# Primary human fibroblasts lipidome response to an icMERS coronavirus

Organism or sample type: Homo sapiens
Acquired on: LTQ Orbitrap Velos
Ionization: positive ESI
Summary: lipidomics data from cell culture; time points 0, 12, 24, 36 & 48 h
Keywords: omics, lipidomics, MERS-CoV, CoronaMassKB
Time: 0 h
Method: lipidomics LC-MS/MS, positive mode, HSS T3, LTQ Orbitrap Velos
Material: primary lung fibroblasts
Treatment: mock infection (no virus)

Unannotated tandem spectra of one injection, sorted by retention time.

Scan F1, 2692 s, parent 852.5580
```
184.0397 [16]
303.9593 [8]
360.2669 [9]
362.1529 [7]
451.3293 [5]
454.0818 [8]
455.4450 [10]
508.2361 [5]
533.5422 [9]
557.7493 [6]
640.5928 [6]
668.0220 [12]
691.3395 [9]
720.7667 [11]
754.6445 [9]
765.6249 [100]
791.5201 [10]
793.6010 [47]
794.5720 [33]
799.6801 [8]
807.2584 [8]
811.5873 [7]
812.5533 [16]
816.4210 [7]
817.5982 [6]
822.3115 [18]
825.9854 [5]
834.8477 [28]
```

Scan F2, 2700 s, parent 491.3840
```
109.0783 [2]
123.0628 [2]
165.2006 [4]
193.1931 [3]
253.3091 [3]
270.3273 [4]
271.2410 [3]
280.9698 [3]
296.3100 [2]
307.2288 [4]
323.2612 [2]
337.3942 [3]
347.4309 [4]
363.4169 [4]
371.3307 [3]
393.4201 [4]
403.2715 [2]
405.2769 [4]
417.4300 [5]
431.4178 [28]
432.3170 [2]
433.4344 [4]
446.4348 [26]
447.5078 [3]
455.5100 [3]
473.5307 [100]
474.5466 [12]
483.1043 [5]
```

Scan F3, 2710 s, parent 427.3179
```
111.0426 [8]
123.0730 [4]
129.0618 [15]
141.1302 [5]
185.1029 [12]
189.2207 [3]
217.1509 [20]
221.2656 [9]
233.1644 [6]
249.2611 [4]
259.1758 [9]
269.1766 [84]
287.2000 [29]
308.7232 [7]
315.3248 [39]
340.2160 [4]
343.3911 [3]
353.3708 [8]
355.3751 [4]
367.3793 [10]
369.4312 [11]
371.3804 [27]
385.2845 [7]
391.1764 [9]
399.1158 [4]
409.3975 [100]
410.4007 [16]
418.6505 [5]
```

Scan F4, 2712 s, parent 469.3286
```
311.3069 [4]
324.1858 [5]
329.1714 [100]
330.2870 [35]
345.2568 [4]
356.6810 [5]
385.0910 [12]
406.3191 [4]
409.3262 [7]
410.4025 [5]
411.5012 [8]
423.0037 [5]
424.4916 [4]
427.4348 [6]
433.8994 [6]
441.5428 [4]
451.5012 [45]
452.4859 [39]
```

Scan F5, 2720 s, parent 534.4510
```
337.3759 [11]
405.2538 [10]
414.2686 [17]
432.5245 [7]
433.3680 [11]
434.3739 [10]
447.3045 [22]
449.0008 [12]
455.5052 [7]
460.4809 [8]
461.4667 [10]
471.5380 [13]
473.3927 [7]
474.3651 [16]
475.4872 [26]
476.4812 [12]
477.8111 [7]
489.5456 [28]
490.5194 [18]
491.2580 [8]
498.7254 [8]
499.5887 [10]
504.5208 [11]
505.4226 [7]
516.6260 [100]
517.4115 [87]
525.6827 [35]
526.6726 [6]
```

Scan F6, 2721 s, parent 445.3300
```
83.0540 [6]
85.0927 [17]
99.0979 [11]
132.0279 [10]
139.0623 [73]
141.0959 [39]
149.0009 [6]
177.0800 [4]
179.0844 [4]
287.0876 [42]
289.2171 [59]
305.2380 [11]
307.2850 [45]
328.4086 [6]
341.0572 [6]
347.3464 [5]
371.4010 [5]
383.2188 [4]
385.4655 [6]
389.3721 [100]
399.4710 [11]
400.7929 [5]
403.2629 [9]
417.4114 [5]
427.4342 [36]
428.3898 [15]
429.1503 [96]
436.9789 [16]
```

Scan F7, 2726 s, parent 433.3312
```
85.0429 [27]
98.9750 [15]
127.0523 [44]
141.0800 [54]
148.9622 [45]
167.1129 [2]
209.0825 [2]
275.1382 [100]
289.0907 [100]
293.1331 [18]
307.2431 [18]
320.9105 [10]
322.9456 [6]
373.3428 [2]
375.2046 [3]
377.3709 [1]
397.4239 [1]
414.7474 [1]
415.4332 [14]
416.3396 [5]
```

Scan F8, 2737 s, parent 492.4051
```
266.3237 [1]
393.4711 [1]
433.3663 [2]
437.3990 [4]
446.2160 [1]
447.4658 [15]
448.3727 [100]
475.4897 [14]
476.4613 [2]
```

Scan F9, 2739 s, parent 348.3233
```
94.9708 [4]
121.1582 [14]
122.0582 [6]
128.8603 [5]
136.0592 [10]
151.9598 [7]
195.0915 [14]
212.1640 [12]
229.1894 [8]
244.7235 [17]
249.0970 [40]
250.2535 [25]
262.9111 [19]
274.3016 [5]
278.2404 [16]
285.0529 [20]
289.3346 [29]
290.3092 [16]
291.0847 [26]
300.1625 [7]
302.1503 [6]
304.2571 [15]
312.3768 [19]
313.2488 [14]
330.3483 [100]
331.1537 [34]
340.2513 [17]
```

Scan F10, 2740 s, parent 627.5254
```
171.1351 [2]
187.0927 [2]
203.1752 [5]
205.2101 [2]
270.2788 [9]
271.3145 [6]
289.2582 [2]
309.3054 [2]
314.3627 [5]
325.2897 [2]
326.3161 [2]
339.3344 [53]
340.3367 [100]
341.3713 [73]
345.3038 [3]
395.4741 [3]
403.4905 [2]
496.5736 [2]
553.6144 [2]
564.6287 [2]
567.5843 [3]
569.3971 [2]
570.4696 [2]
571.4694 [4]
605.3011 [2]
608.9367 [2]
609.7551 [9]
610.6962 [3]
```

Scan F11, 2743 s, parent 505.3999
```
133.0414 [3]
205.1194 [3]
235.2596 [2]
237.2898 [2]
272.1185 [3]
325.2235 [2]
361.4017 [2]
389.3582 [3]
399.2588 [3]
400.8557 [3]
405.4485 [4]
407.4330 [3]
417.3464 [3]
419.8382 [3]
428.4281 [3]
430.7112 [3]
443.5031 [4]
445.2912 [21]
446.1634 [5]
447.4521 [12]
448.7748 [3]
449.4811 [7]
459.5403 [2]
461.1354 [2]
474.5316 [4]
487.4503 [100]
488.4427 [15]
497.3453 [3]
```

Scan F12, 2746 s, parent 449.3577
```
85.0574 [25]
86.0320 [10]
99.0208 [16]
100.1033 [12]
109.1163 [7]
123.0741 [12]
141.0432 [63]
142.0329 [48]
143.0488 [12]
149.0101 [6]
151.0591 [14]
165.0290 [6]
167.0839 [5]
179.1309 [5]
289.1612 [21]
290.2291 [43]
291.2388 [48]
307.1871 [26]
308.2163 [72]
309.2287 [67]
383.4193 [8]
389.3654 [4]
391.4431 [15]
407.6676 [6]
413.5055 [8]
431.4123 [100]
432.3853 [7]
433.3689 [4]
```

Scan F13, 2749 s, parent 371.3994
```
89.0252 [4]
128.9753 [37]
132.9666 [5]
147.0996 [22]
171.1220 [22]
177.0508 [6]
189.1089 [8]
203.2548 [6]
227.1798 [25]
241.0793 [22]
245.2376 [22]
257.0809 [4]
259.1828 [100]
284.0331 [5]
285.9963 [4]
287.2493 [8]
297.3108 [6]
301.3358 [12]
311.1472 [5]
315.3257 [30]
327.2677 [5]
335.2927 [5]
352.4344 [6]
353.2882 [42]
355.2235 [87]
356.2440 [15]
361.7909 [4]
362.9849 [5]
```

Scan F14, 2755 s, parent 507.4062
```
179.0700 [3]
181.1344 [3]
183.2303 [6]
193.2145 [4]
225.0686 [9]
241.0548 [3]
242.9381 [7]
265.2552 [4]
362.4237 [3]
375.4398 [3]
381.2921 [4]
395.1893 [3]
419.5146 [4]
421.5140 [3]
431.5299 [3]
433.3053 [5]
446.4588 [5]
447.4867 [10]
448.4528 [6]
449.3157 [8]
450.4461 [3]
461.5386 [5]
462.4608 [3]
465.3990 [5]
471.5242 [8]
489.4800 [100]
490.5957 [18]
495.3069 [3]
```

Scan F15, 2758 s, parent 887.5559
```
187.1324 [2]
295.7662 [2]
339.3929 [2]
340.3029 [3]
343.3364 [1]
345.3353 [1]
441.4750 [3]
455.4585 [2]
469.4604 [5]
547.4330 [2]
583.4392 [2]
585.6080 [2]
593.5381 [1]
599.4783 [2]
625.6650 [13]
626.6688 [29]
627.6237 [100]
733.6945 [3]
735.7149 [2]
749.3963 [2]
761.5376 [2]
802.7070 [3]
812.5524 [1]
817.0480 [2]
827.7753 [1]
829.7137 [1]
868.9300 [1]
869.6541 [12]
```

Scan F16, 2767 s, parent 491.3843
```
151.1134 [3]
176.1563 [3]
207.1584 [3]
217.2424 [3]
239.2513 [4]
277.3297 [3]
281.1816 [3]
287.6833 [3]
341.3163 [5]
361.3705 [2]
363.4380 [7]
369.6580 [2]
391.8083 [3]
395.4526 [4]
403.3644 [3]
416.4432 [4]
417.4195 [5]
431.5083 [23]
433.4498 [9]
435.4000 [4]
445.5439 [6]
446.4409 [8]
459.5466 [5]
461.6645 [3]
473.5201 [100]
474.6696 [18]
482.3370 [3]
483.4548 [8]
```

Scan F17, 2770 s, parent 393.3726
```
95.0853 [68]
97.1010 [39]
109.1011 [78]
111.1168 [39]
113.0596 [22]
121.1012 [13]
123.1169 [89]
137.0962 [17]
137.1326 [100]
141.0912 [17]
151.1482 [52]
155.1069 [14]
163.1483 [18]
165.1273 [24]
165.1639 [38]
179.1432 [20]
179.1797 [30]
183.1381 [59]
189.1646 [14]
193.1588 [18]
197.1542 [13]
207.1745 [24]
221.1906 [16]
235.2061 [13]
249.2215 [16]
357.3513 [16]
375.3620 [45]
393.3771 [52]
```

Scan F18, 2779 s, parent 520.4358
```
132.0144 [3]
180.0202 [6]
254.2718 [4]
307.1107 [3]
320.2713 [3]
338.3665 [3]
362.3700 [7]
364.3814 [3]
389.3240 [3]
417.3556 [3]
431.9741 [3]
433.4149 [18]
444.4633 [3]
447.1649 [15]
456.9189 [5]
459.4442 [4]
460.5067 [17]
462.5222 [15]
463.4027 [6]
464.4076 [5]
475.6617 [11]
484.6786 [13]
485.5397 [7]
492.4877 [6]
502.4593 [80]
503.4756 [100]
504.4388 [5]
507.1142 [5]
```

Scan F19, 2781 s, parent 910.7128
```
283.0700 [4]
285.0917 [2]
369.4196 [8]
469.4944 [2]
555.9855 [2]
560.2610 [2]
595.6229 [2]
628.3747 [5]
630.6978 [6]
648.6205 [2]
649.6719 [7]
650.7550 [14]
651.7101 [100]
652.7892 [3]
666.5677 [3]
805.0873 [2]
813.8401 [2]
816.3531 [2]
822.2170 [3]
824.7604 [2]
825.7796 [10]
826.6774 [7]
854.0496 [4]
868.3559 [2]
875.8883 [2]
879.9568 [2]
893.8082 [11]
908.7656 [2]
```

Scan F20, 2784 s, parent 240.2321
```
72.1015 [6]
96.1252 [6]
98.0897 [14]
119.0052 [3]
128.1153 [11]
131.1502 [10]
136.0880 [6]
137.1724 [8]
150.0659 [46]
154.9962 [28]
181.2085 [100]
182.1092 [22]
187.1442 [7]
195.1304 [27]
195.9409 [3]
198.1198 [7]
209.2511 [5]
222.2040 [93]
223.1786 [79]
235.1101 [6]
```

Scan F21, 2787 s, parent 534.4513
```
278.9981 [4]
296.2359 [5]
299.0312 [5]
317.1792 [10]
331.4067 [3]
336.3398 [4]
389.1730 [6]
391.3808 [6]
415.5107 [3]
417.3549 [6]
422.4531 [4]
429.3604 [4]
439.3284 [6]
443.9815 [7]
447.4464 [6]
453.4393 [6]
462.4532 [4]
472.7285 [4]
474.3426 [17]
475.1346 [7]
476.3326 [12]
489.5271 [14]
498.5017 [11]
499.4600 [9]
502.5554 [5]
516.5683 [100]
517.4057 [31]
525.7427 [23]
```

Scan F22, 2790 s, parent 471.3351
```
96.0000 [2]
114.0028 [1]
117.9754 [1]
120.0558 [1]
125.0222 [1]
171.0058 [4]
172.0097 [4]
189.0155 [2]
276.9860 [1]
288.9559 [1]
329.1724 [17]
330.1753 [31]
331.1786 [7]
369.1363 [1]
387.3657 [1]
396.6693 [1]
406.3250 [1]
438.4220 [1]
471.3344 [100]
```

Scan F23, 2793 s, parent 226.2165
```
86.1133 [53]
87.0412 [5]
106.9491 [2]
122.0414 [3]
123.0170 [5]
123.9503 [2]
126.0312 [3]
128.9230 [1]
136.0558 [7]
139.1237 [3]
140.1670 [7]
155.1282 [18]
156.0231 [6]
164.1368 [20]
167.1584 [39]
168.1534 [5]
170.1309 [2]
184.1277 [15]
192.2086 [5]
199.2377 [3]
208.1880 [100]
209.1997 [38]
```

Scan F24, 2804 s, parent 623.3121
```
137.0706 [1]
153.1408 [1]
249.2874 [5]
266.2204 [2]
268.0978 [2]
322.0410 [31]
371.2595 [2]
449.6582 [1]
563.5707 [2]
564.5342 [1]
565.7031 [2]
567.5140 [5]
578.6964 [1]
587.6489 [2]
604.3513 [8]
604.9970 [4]
606.2806 [100]
615.4607 [2]
```

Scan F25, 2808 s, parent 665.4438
```
339.2243 [9]
383.3827 [11]
471.5034 [7]
502.3608 [7]
517.5186 [15]
527.3737 [7]
530.5825 [10]
531.5506 [7]
541.6365 [27]
549.5804 [7]
552.5901 [11]
553.4634 [19]
580.2322 [14]
581.4684 [9]
591.6548 [6]
592.7321 [7]
605.8032 [18]
607.3959 [57]
608.5578 [48]
609.4916 [100]
620.5660 [13]
622.5259 [13]
630.8160 [10]
647.6010 [71]
648.6553 [34]
649.6877 [17]
651.5272 [11]
656.5585 [10]
```

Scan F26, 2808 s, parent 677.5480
```
124.9996 [4]
184.0732 [100]
185.0767 [30]
186.0774 [12]
```

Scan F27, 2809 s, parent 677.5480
```
183.9991 [100]
185.0178 [31]
186.0318 [14]
617.7456 [2]
659.6157 [17]
660.7333 [2]
```

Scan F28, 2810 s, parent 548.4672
```
172.2011 [3]
211.1448 [3]
237.2562 [3]
313.3001 [3]
362.7212 [3]
374.0031 [8]
378.4221 [3]
381.6884 [3]
427.3705 [4]
433.7248 [4]
440.8026 [3]
467.4129 [3]
472.7071 [6]
488.5241 [14]
489.5128 [8]
490.5857 [6]
492.3667 [3]
493.3445 [100]
503.5721 [8]
504.6620 [3]
512.0656 [3]
512.8283 [4]
516.6114 [4]
517.5250 [4]
529.4897 [4]
530.6425 [73]
531.6177 [23]
540.3796 [19]
```

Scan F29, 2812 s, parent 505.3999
```
151.0342 [3]
162.1765 [3]
181.1269 [5]
195.1703 [3]
225.2498 [3]
231.1944 [4]
235.1815 [3]
237.2590 [3]
265.1811 [3]
269.2642 [4]
277.2376 [3]
380.2103 [3]
386.9678 [4]
401.4057 [5]
439.5276 [6]
445.5311 [8]
448.4931 [11]
449.3824 [6]
450.1060 [3]
460.5128 [9]
461.3983 [8]
470.7062 [3]
478.7856 [3]
487.5100 [100]
488.5347 [6]
489.7268 [4]
496.0463 [6]
497.5332 [5]
```

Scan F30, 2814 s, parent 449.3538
```
84.0769 [2]
85.0646 [38]
99.0750 [26]
100.0658 [14]
101.1288 [2]
109.0752 [1]
123.1133 [2]
141.0762 [94]
142.1056 [77]
143.1015 [14]
149.1083 [4]
150.0872 [4]
151.1064 [2]
153.0872 [1]
167.0421 [2]
168.0729 [2]
287.7719 [2]
289.2267 [39]
290.2293 [100]
291.1934 [96]
305.2864 [2]
307.3438 [11]
308.2335 [44]
309.2509 [42]
403.3665 [1]
407.4080 [1]
431.4980 [25]
432.4639 [2]
```

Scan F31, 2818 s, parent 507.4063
```
132.0896 [5]
225.0827 [6]
227.0443 [4]
241.0558 [3]
243.0609 [4]
253.0718 [7]
271.1457 [6]
335.4101 [4]
349.3549 [4]
363.3974 [4]
379.4261 [4]
391.4044 [5]
395.1864 [3]
409.4594 [5]
423.3829 [4]
433.4212 [7]
435.1980 [3]
447.5263 [18]
448.4440 [17]
451.1881 [7]
461.4616 [4]
462.5045 [10]
466.3952 [4]
471.6749 [5]
477.4919 [4]
488.2925 [7]
489.5172 [100]
490.4943 [16]
```

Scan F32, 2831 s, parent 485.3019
```
219.1332 [7]
233.2080 [7]
241.1041 [6]
273.2694 [8]
313.2866 [8]
335.3203 [7]
359.2092 [6]
385.4216 [6]
387.4485 [9]
395.4278 [7]
397.4381 [7]
411.3047 [7]
415.4373 [7]
419.5083 [12]
425.3989 [11]
427.4778 [15]
429.2454 [10]
439.4832 [9]
440.4578 [11]
443.4225 [8]
448.5490 [6]
449.5069 [10]
453.5223 [14]
466.5320 [22]
467.4402 [100]
468.4849 [46]
472.5109 [7]
476.7304 [12]
```

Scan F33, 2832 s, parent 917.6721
```
287.0443 [3]
469.3408 [61]
470.3542 [100]
471.3608 [54]
511.3328 [2]
831.5208 [2]
832.6386 [2]
857.5597 [2]
881.9077 [2]
899.6642 [2]
900.7383 [2]
917.6706 [3]
```

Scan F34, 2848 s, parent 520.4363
```
238.1251 [3]
247.0857 [3]
251.2429 [4]
286.1111 [2]
325.1866 [2]
326.9739 [3]
335.3337 [3]
376.1664 [8]
419.0319 [3]
424.2908 [2]
432.5009 [4]
433.4183 [11]
435.4903 [3]
436.3458 [8]
438.4973 [3]
442.4670 [3]
447.4871 [22]
460.4552 [7]
462.3727 [5]
464.4212 [8]
465.4103 [2]
471.4858 [3]
475.3947 [3]
485.4381 [3]
502.5142 [100]
503.3952 [74]
504.3643 [5]
512.1523 [6]
```

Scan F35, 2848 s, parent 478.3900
```
102.1276 [5]
102.9848 [22]
103.1311 [2]
120.9954 [100]
139.0068 [3]
151.1483 [2]
165.9930 [2]
172.1829 [2]
191.0738 [7]
312.2931 [2]
367.1117 [6]
423.1719 [9]
439.1530 [2]
478.3906 [5]
```

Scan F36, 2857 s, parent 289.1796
```
104.9612 [3]
106.0435 [46]
149.0847 [9]
163.0847 [24]
193.1172 [4]
205.1837 [23]
208.1840 [5]
213.1890 [3]
219.2502 [3]
231.1166 [26]
231.9279 [7]
233.2973 [8]
244.2044 [5]
247.1547 [3]
261.1907 [8]
271.2880 [100]
272.1878 [29]
280.1508 [3]
```

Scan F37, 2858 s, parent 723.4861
```
184.0560 [11]
309.3252 [6]
349.2626 [7]
360.4348 [13]
364.3113 [9]
365.3384 [14]
455.8876 [6]
507.6078 [6]
537.5579 [11]
538.5515 [22]
540.5031 [7]
595.7620 [13]
599.5229 [38]
621.6867 [7]
625.6401 [33]
638.6332 [5]
649.7012 [5]
660.9636 [7]
663.2444 [10]
664.5638 [100]
665.5414 [44]
676.0093 [8]
677.7131 [7]
678.7628 [6]
704.9265 [12]
705.8771 [36]
706.6418 [16]
714.7656 [7]
```

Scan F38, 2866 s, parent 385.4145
```
134.1321 [3]
151.9288 [3]
184.2059 [4]
204.8017 [3]
209.8573 [3]
212.2373 [100]
213.2408 [100]
216.2312 [9]
217.2360 [7]
258.1494 [3]
275.7809 [3]
297.7860 [4]
324.3339 [9]
367.4111 [23]
```

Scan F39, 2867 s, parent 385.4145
```
91.0513 [3]
109.0842 [4]
129.0250 [4]
175.1712 [5]
185.1103 [3]
212.2057 [24]
213.2231 [27]
217.0746 [5]
226.1336 [3]
237.1355 [4]
241.2589 [9]
245.1815 [3]
255.2428 [4]
289.3360 [4]
297.3673 [4]
301.2189 [6]
313.3053 [5]
315.2995 [7]
323.3915 [4]
324.3824 [31]
325.1273 [9]
327.1399 [7]
329.3799 [19]
343.3708 [8]
353.3638 [5]
367.4029 [100]
```

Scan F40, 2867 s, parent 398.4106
```
110.0399 [9]
119.0836 [9]
242.8247 [11]
273.8658 [9]
338.3761 [20]
356.3878 [52]
368.3883 [26]
380.3882 [100]
```

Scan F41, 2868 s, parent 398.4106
```
144.8928 [2]
156.1002 [3]
184.0984 [4]
189.1287 [4]
193.2216 [2]
194.1690 [5]
195.1479 [5]
199.1447 [11]
225.0866 [3]
227.1715 [4]
235.1221 [3]
280.8906 [3]
292.3149 [3]
295.1550 [3]
297.1727 [6]
298.2415 [8]
299.2191 [62]
309.3244 [8]
327.3007 [4]
337.7236 [11]
338.3710 [17]
340.2462 [10]
352.9253 [11]
353.7544 [3]
363.4395 [7]
380.4209 [100]
382.3946 [4]
390.1652 [11]
```

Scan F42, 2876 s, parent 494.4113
```
393.7114 [1]
396.4447 [2]
421.4829 [1]
433.7933 [1]
439.2041 [5]
448.3882 [17]
449.3747 [100]
450.2100 [1]
458.4818 [1]
459.3643 [2]
462.5071 [2]
476.4543 [16]
477.4457 [11]
```

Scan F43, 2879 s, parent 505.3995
```
130.1385 [13]
137.0024 [4]
189.8188 [4]
211.9538 [5]
267.3160 [8]
283.1253 [7]
293.2662 [6]
295.3224 [10]
296.9739 [8]
359.3794 [4]
391.3744 [6]
399.1956 [5]
407.3935 [5]
431.4734 [12]
433.0043 [6]
442.1197 [6]
445.4641 [31]
446.5450 [5]
447.5181 [8]
460.5464 [11]
461.3867 [6]
466.7584 [8]
469.6687 [18]
475.3935 [14]
486.8472 [21]
487.5884 [100]
488.5921 [35]
496.9849 [19]
```

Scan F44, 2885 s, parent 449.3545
```
85.1151 [26]
86.1128 [9]
99.0427 [16]
100.1227 [11]
112.9884 [2]
123.0997 [2]
137.0060 [2]
141.0340 [69]
142.0504 [60]
143.0440 [15]
148.9270 [5]
149.9323 [7]
150.9886 [3]
287.7895 [3]
289.1538 [50]
290.1737 [88]
291.1464 [100]
307.2287 [5]
308.2068 [19]
309.2578 [26]
375.4201 [2]
376.3626 [4]
383.3666 [2]
389.3405 [3]
391.4375 [8]
431.4263 [33]
432.4693 [3]
440.8437 [2]
```

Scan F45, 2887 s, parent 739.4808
```
184.0959 [2]
265.3104 [3]
319.3340 [2]
401.4078 [2]
421.2945 [2]
455.2265 [3]
463.3853 [3]
503.4277 [24]
556.5891 [4]
570.4437 [3]
576.6383 [2]
587.8321 [2]
589.5844 [2]
597.6612 [2]
598.7499 [7]
615.7572 [6]
635.6080 [3]
637.5922 [2]
641.7756 [4]
645.6925 [2]
654.5091 [2]
680.4970 [100]
681.3276 [4]
693.9704 [4]
694.6713 [6]
704.8210 [2]
721.6571 [9]
722.7885 [4]
```

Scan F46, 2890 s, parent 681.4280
```
569.4163 [13]
591.5904 [2]
625.4705 [100]
647.5103 [11]
663.5988 [1]
```

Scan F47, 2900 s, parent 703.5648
```
184.0164 [100]
185.0185 [25]
185.9990 [10]
645.6289 [2]
685.0523 [2]
685.6958 [14]
686.6765 [2]
```

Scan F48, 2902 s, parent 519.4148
```
165.1612 [2]
167.0919 [2]
207.1618 [3]
221.1978 [3]
250.7732 [2]
299.2943 [2]
309.3273 [3]
331.4025 [2]
388.3387 [5]
393.3021 [3]
395.4089 [2]
397.4118 [4]
399.4332 [2]
429.3490 [4]
432.4662 [6]
433.5115 [3]
437.3524 [2]
443.4643 [5]
445.6709 [5]
446.4684 [3]
463.3225 [31]
474.5530 [10]
477.5805 [2]
501.5201 [100]
502.4636 [19]
510.4729 [2]
511.4057 [3]
513.9385 [3]
```

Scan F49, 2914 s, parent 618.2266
```
199.1493 [6]
255.2888 [10]
279.2066 [6]
361.4056 [9]
415.9274 [6]
420.4679 [6]
467.5270 [7]
473.5763 [7]
482.5781 [9]
501.5595 [7]
517.4354 [6]
531.5928 [6]
544.7656 [11]
545.6464 [10]
555.5338 [9]
558.6346 [13]
560.6895 [22]
568.8514 [12]
571.9628 [12]
572.6505 [12]
573.5359 [6]
581.8264 [19]
582.7635 [6]
583.6752 [9]
599.5545 [100]
600.6418 [61]
601.7379 [22]
608.8182 [16]
```

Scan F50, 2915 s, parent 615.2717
```
239.1940 [30]
241.1944 [8]
327.3444 [1]
340.0110 [8]
341.0534 [5]
342.0694 [13]
343.3362 [1]
595.0779 [1]
596.5460 [8]
597.6630 [45]
598.3444 [100]
607.0355 [1]
```

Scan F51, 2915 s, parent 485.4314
```
122.1034 [40]
149.0584 [54]
310.0116 [38]
330.1765 [59]
336.1292 [36]
344.1917 [100]
479.0027 [41]
```
